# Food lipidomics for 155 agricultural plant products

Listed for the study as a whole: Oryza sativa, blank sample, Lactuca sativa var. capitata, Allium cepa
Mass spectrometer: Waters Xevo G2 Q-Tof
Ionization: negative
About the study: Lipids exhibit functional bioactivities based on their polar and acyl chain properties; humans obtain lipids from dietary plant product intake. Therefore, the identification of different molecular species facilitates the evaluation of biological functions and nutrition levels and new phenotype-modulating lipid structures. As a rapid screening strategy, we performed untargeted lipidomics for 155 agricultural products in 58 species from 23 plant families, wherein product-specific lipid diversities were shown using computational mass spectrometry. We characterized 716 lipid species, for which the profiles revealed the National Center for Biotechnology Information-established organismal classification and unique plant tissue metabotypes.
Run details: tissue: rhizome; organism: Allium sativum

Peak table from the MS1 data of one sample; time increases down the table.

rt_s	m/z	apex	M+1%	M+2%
340	696.615	3.3e2	-	-
340	130.040	1.6e2	-	-
340	430.631	1.2e2	-	-
341	780.461	1.0e2	-	-
341	146.968	3.9e2	-	-
341	686.595	3.3e2	-	-
341	106.043	2.8e2	-	-
341	669.450	1.8e2	-	-
341	219.850	2.8e2	-	-
341	883.668	2.3e2	-	-
341	743.619	3.5e2	-	-
342	744.611	2.2e2	-	-
342	697.610	2.0e2	-	-
342	243.901	1.7e2	-	-
342	873.629	1.3e2	-	-
342	136.050	1.1e2	-	-
342	144.883	3.7e2	-	-
342	697.466	3.4e2	-	-
342	696.625	2.2e2	-	-
342	727.631	1.7e2	-	-
342	142.881	2.8e2	-	-
342	1074.696	1.4e2	-	-
342	743.609	2.9e2	-	-
342	142.886	2.6e2	-	-
342	759.466	1.4e2	-	-
343	884.659	3.8e2	-	-
343	199.804	2.9e2	-	-
343	697.483	4.4e2	-	-
343	885.649	2.4e2	-	-
343	717.609	1.9e2	-	-
343	162.893	1.3e2	-	-
343	134.038	1.1e2	-	-
343	182.838	1.0e2	-	-
343	979.750	1.8e2	-	-
343	680.615	1.4e2	-	-
343	221.842	3.5e2	-	-
343	324.715	2.7e2	-	-
343	101.935	1.2e2	-	-
344	197.808	4.4e2	-	-
344	159.978	2.7e2	-	-
344	802.574	2.0e2	-	-
344	130.040	1.5e2	-	-
344	107.026	1.5e2	-	-
344	871.649	4.3e2	-	-
344	693.457	2.1e2	-	-
345	322.717	4.0e2	-	-
345	191.020	2.4e2	-	-
345	255.822	1.8e2	-	-
345	139.007	1.6e2	-	-
345	884.635	2.0e2	-	-
346	320.713	3.5e2	-	-
346	798.605	1.8e2	-	-
346	856.611	1.8e2	-	-
346	146.883	1.3e2	-	-
346	189.859	2.4e2	-	-
346	838.640	1.3e2	-	-
346	162.837	2.2e2	-	-
347	195.804	3.6e2	-	-
347	981.716	2.0e2	-	-
347	824.612	1.0e2	-	-
347	144.882	4.0e2	-	-
347	164.837	1.0e2	-	-
347	199.803	2.1e2	-	-
347	134.035	1.8e2	-	-
347	221.840	3.3e2	-	-
347	669.447	2.3e2	-	-
347	187.943	1.4e2	-	-
348	142.882	3.5e2	-	-
348	1002.770	2.4e2	-	-
348	860.624	1.1e2	-	-
348	324.718	2.5e2	-	-
348	199.807	2.3e2	-	-
348	884.635	2.1e2	-	-
348	802.562	2.6e2	-	-
348	875.631	2.2e2	-	-
349	875.602	2.5e2	-	-
349	191.022	2.1e2	-	-
349	255.821	1.8e2	-	-
349	910.574	2.2e2	-	-
349	139.008	2.0e2	-	-
349	142.043	1.9e2	-	-
349	977.748	1.7e2	-	-
349	142.878	3.3e2	-	-
349	803.576	1.2e2	-	-
349	976.725	2.6e2	-	-
349	182.838	1.4e2	-	-
350	871.637	4.6e2	-	-
350	857.640	3.1e2	-	-
350	800.618	1.5e2	-	-
350	825.628	1.1e2	-	-
350	1009.733	5.0e2	-	-
350	859.610	1.9e2	-	-
350	880.596	1.9e2	-	-
350	219.843	2.6e2	-	-
350	715.623	2.2e2	-	-
351	842.583	2.1e2	-	-
351	106.040	1.8e2	-	-
351	322.709	2.6e2	-	-
351	123.058	4.1e2	-	-
351	698.617	2.8e2	-	-
351	199.804	3.0e2	-	-
351	728.640	2.9e2	-	-
351	718.615	1.9e2	-	-
352	814.616	1.8e2	-	-
352	697.484	2.9e2	-	-
352	1002.736	2.5e2	-	-
352	795.459	1.2e2	-	-
352	195.813	4.8e2	-	-
352	218.876	1.6e2	-	-
352	160.842	1.5e2	-	-
352	257.815	1.4e2	-	-
352	318.719	1.1e2	-	-
353	857.633	2.9e2	-	-
353	832.636	3.7e2	-	-
353	745.635	1.9e2	-	-
353	144.881	4.8e2	-	-
353	320.719	3.6e2	-	-
353	800.612	2.1e2	-	-
353	142.881	2.0e2	-	-
353	137.010	1.2e2	-	-
354	672.467	4.6e2	63	-
354	219.844	4.3e2	-	-
354	255.821	1.8e2	-	-
354	243.898	1.7e2	-	-
354	134.034	1.4e2	-	-
354	197.807	4.7e2	-	-
354	831.632	3.7e2	-	-
354	142.884	3.4e2	-	-
354	121.043	1.9e2	-	-
354	159.979	1.6e2	-	-
355	101.933	1.5e2	-	-
355	842.605	1.4e2	-	-
355	898.704	2.0e2	-	-
355	826.565	1.4e2	-	-
355	116.929	1.1e2	-	-
355	734.462	1.5e2	-	-
356	199.807	3.4e2	-	-
356	701.601	2.5e2	-	-
356	876.644	1.6e2	-	-
356	976.715	1.3e2	-	-
356	124.052	2.0e2	-	-
356	127.052	1.1e2	-	-
356	846.671	1.1e2	-	-
357	703.617	2.0e2	-	-
357	802.551	2.0e2	-	-
357	195.810	2.5e2	-	-
357	257.822	2.4e2	-	-
357	877.642	1.4e2	-	-
357	144.920	1.5e2	-	-
358	199.802	4.1e2	-	-
358	134.038	2.1e2	-	-
358	727.625	3.9e2	-	-
358	142.039	1.2e2	-	-
358	672.470	3.6e2	-	-
358	673.467	2.8e2	-	-
358	899.681	2.1e2	-	-
358	182.837	1.9e2	-	-
358	146.881	1.6e2	-	-
358	711.623	1.3e2	-	-
359	299.197	5.0e2	-	-
359	913.665	2.1e2	-	-
359	121.043	2.1e2	-	-
359	324.712	1.6e2	-	-
359	925.667	1.6e2	-	-
359	693.444	1.2e2	-	-
359	106.040	2.5e2	-	-
359	876.645	2.8e2	-	-
359	195.821	1.7e2	-	-
359	344.180	1.4e2	-	-
359	826.544	2.6e2	-	-
359	890.661	1.1e2	-	-
359	102.933	1.1e2	-	-
360	322.709	3.7e2	-	-
360	980.782	1.1e2	-	-
360	978.759	2.4e2	-	-
360	835.619	1.8e2	-	-
360	318.720	2.5e2	-	-
360	320.711	1.6e2	-	-
360	197.808	4.0e2	-	-
360	697.480	3.8e2	-	-
360	847.655	2.2e2	-	-
360	139.004	1.5e2	-	-
360	125.033	1.3e2	-	-
361	199.808	3.9e2	-	-
361	696.460	3.6e2	-	-
361	696.476	4.6e2	-	-
361	101.935	2.8e2	-	-
361	195.812	4.2e2	-	-
361	148.049	2.2e2	-	-
361	106.039	2.0e2	-	-
361	182.833	1.3e2	-	-
362	979.755	2.1e2	-	-
362	286.759	1.1e2	-	-
362	134.036	1.1e2	-	-
362	875.643	4.2e2	-	-
362	669.453	2.7e2	-	-
362	924.601	4.6e2	-	-
362	146.966	2.5e2	-	-
362	221.842	2.2e2	-	-
362	884.572	1.7e2	-	-
362	142.878	1.9e2	-	-
362	121.039	1.7e2	-	-
362	159.973	1.4e2	-	-
362	134.893	1.3e2	-	-
363	696.463	3.4e2	-	-
363	299.202	2.6e2	-	-
363	160.842	1.3e2	-	-
363	837.631	2.5e2	-	-
364	886.667	1.2e2	-	-
364	195.809	3.9e2	-	-
364	873.650	1.9e2	-	-
364	138.023	1.9e2	-	-
364	107.027	1.5e2	-	-
365	142.883	2.8e2	-	-
365	318.723	2.6e2	-	-
365	137.011	3.4e2	-	-
365	219.843	3.3e2	-	-
365	1009.754	1.9e2	-	-
365	856.609	1.8e2	-	-
365	162.838	1.7e2	-	-
365	985.704	1.2e2	-	-
365	729.643	3.0e2	-	-
365	182.839	1.5e2	-	-
365	136.054	1.1e2	-	-
366	673.493	3.0e2	-	-
366	693.465	1.8e2	-	-
366	286.755	2.0e2	-	-
366	780.447	1.5e2	-	-
366	106.040	2.0e2	-	-
366	729.633	3.6e2	-	-
367	814.640	3.6e2	-	-
367	698.490	1.2e2	-	-
367	1072.732	2.6e2	-	-
367	221.847	4.2e2	-	-
367	851.632	3.9e2	-	-
367	324.710	3.1e2	-	-
367	1098.747	2.1e2	99	-
368	713.643	3.4e2	-	-
368	702.607	3.3e2	-	-
368	243.900	3.0e2	-	-
368	729.643	4.5e2	-	-
368	984.730	2.3e2	-	-
368	1071.717	4.0e2	-	-
369	197.806	3.3e2	-	-
369	758.462	1.2e2	-	-
369	672.459	3.1e2	-	-
369	900.661	1.8e2	-	-
369	696.474	4.7e2	-	-
370	121.038	2.5e2	-	-
370	319.228	4.4e2	-	-
370	873.679	2.3e2	-	-
371	167.879	1.4e2	-	-
372	137.036	2.3e2	-	-
372	199.805	2.2e2	-	-
373	182.837	1.8e2	-	-
373	146.963	3.9e2	-	-
373	107.024	2.1e2	-	-
374	144.058	1.6e2	-	-
374	997.732	1.4e2	-	-
374	320.715	2.8e2	-	-
374	693.452	1.2e2	-	-
374	672.471	3.3e2	-	-
374	960.719	1.7e2	-	-
375	221.850	4.5e2	-	-
375	878.654	3.9e2	-	-
375	697.481	3.4e2	-	-
375	875.665	2.3e2	-	-
375	870.627	2.2e2	-	-
376	300.207	1.4e2	-	-
376	101.935	1.3e2	-	-
376	322.710	2.7e2	-	-
376	106.043	1.7e2	-	-
376	903.671	3.3e2	-	-
376	261.893	1.2e2	-	-
377	902.680	4.8e2	-	-
377	257.821	2.1e2	-	-
377	698.470	1.8e2	-	-
377	119.025	1.5e2	-	-
377	219.849	4.3e2	-	-
377	136.051	1.5e2	-	-
377	191.022	2.2e2	-	-
378	144.884	2.9e2	-	-
378	877.643	2.2e2	-	-
378	860.679	2.0e2	-	-
378	841.659	2.8e2	-	-
378	672.461	4.9e2	-	-
378	137.011	1.6e2	-	-
378	887.685	1.5e2	-	-
379	299.205	3.8e2	-	-
379	221.843	3.1e2	-	-
379	162.841	1.5e2	-	-
379	123.059	4.9e2	-	-
379	142.883	3.0e2	-	-
379	451.453	1.7e2	-	-
379	110.039	1.1e2	-	-
379	134.038	2.4e2	-	-
379	137.034	1.3e2	-	-
380	257.822	2.2e2	-	-
380	870.617	1.2e2	-	-
380	144.875	2.2e2	-	-
380	199.805	3.4e2	-	-
380	1048.716	2.8e2	-	-
381	322.715	4.8e2	-	-
381	144.881	2.6e2	-	-
381	324.717	2.3e2	-	-
381	146.879	1.5e2	-	-
381	1058.770	2.6e2	-	-
381	142.038	1.6e2	-	-
381	1074.745	2.6e2	-	-
381	699.495	2.5e2	-	-
381	299.199	2.8e2	-	-
381	106.040	1.7e2	-	-
381	137.031	1.3e2	-	-
381	136.055	1.1e2	-	-
382	182.835	2.7e2	-	-
382	793.428	1.9e2	-	-
382	758.464	2.7e2	-	-
382	669.458	2.0e2	-	-
382	914.683	1.5e2	-	-
382	320.716	2.4e2	-	-
382	1073.747	2.0e2	-	-
382	197.810	4.0e2	-	-
382	221.841	3.8e2	-	-
383	1075.738	3.4e2	-	-
383	693.458	2.0e2	-	-
383	324.711	1.4e2	-	-
383	162.892	1.3e2	-	-
383	146.966	3.5e2	-	-
383	1101.770	2.6e2	-	-
383	257.817	2.0e2	-	-
383	802.564	2.0e2	-	-
383	123.059	2.7e2	-	-
383	231.936	2.1e2	-	-
383	119.024	1.7e2	-	-
383	146.878	1.3e2	-	-
384	124.054	2.4e2	-	-
384	107.025	1.3e2	-	-
384	873.694	4.6e2	-	-
384	199.804	2.4e2	-	-
384	106.041	1.4e2	-	-
385	162.842	4.5e2	-	-
385	1100.782	2.0e2	-	-
385	157.932	1.0e2	-	-
385	672.471	4.9e2	-	-
385	243.901	3.7e2	-	-
385	221.844	3.1e2	-	-
385	123.054	1.3e2	-	-
386	195.808	4.0e2	-	-
386	195.812	3.2e2	-	-
386	698.491	1.4e2	-	-
386	150.064	1.3e2	-	-
386	106.037	1.3e2	-	-
386	1073.752	1.9e2	-	-
386	162.839	2.2e2	-	-
386	874.679	1.8e2	-	-
386	734.459	1.7e2	-	-
386	1076.751	1.1e2	-	-
387	697.488	3.1e2	-	-
387	158.978	4.6e2	-	-
387	673.462	2.0e2	-	-
387	299.197	2.9e2	-	-
387	245.894	1.7e2	-	-
388	180.838	4.9e2	-	-
388	136.051	2.1e2	-	-
388	121.040	1.2e2	-	-
388	219.848	2.7e2	-	-
388	148.054	2.5e2	-	-
389	197.807	3.2e2	-	-
389	123.058	2.1e2	-	-
389	142.885	4.5e2	-	-
389	322.715	3.4e2	-	-
389	320.718	3.4e2	-	-
389	243.897	2.6e2	-	-
390	144.885	4.0e2	-	-
390	673.478	3.1e2	-	-
390	107.027	1.8e2	-	-
390	255.824	2.6e2	-	-
390	320.714	4.0e2	-	-
390	137.036	1.2e2	-	-
391	144.880	4.0e2	-	-
391	696.476	3.5e2	-	-
391	854.650	3.1e2	-	-
391	756.447	2.9e2	-	-
391	245.899	2.4e2	-	-
391	221.839	2.3e2	-	-
391	130.042	1.8e2	-	-
391	134.038	1.8e2	-	-
391	197.811	3.4e2	-	-
391	162.839	1.4e2	-	-
392	672.484	4.0e2	-	-
392	107.027	1.9e2	-	-
392	758.448	1.4e2	-	-
392	106.042	2.7e2	-	-
393	182.838	1.3e2	-	-
393	243.901	3.2e2	-	-
393	697.490	2.2e2	-	-
393	137.013	1.7e2	-	-
394	320.716	3.6e2	-	-
394	197.809	4.1e2	-	-
395	144.057	1.8e2	-	-
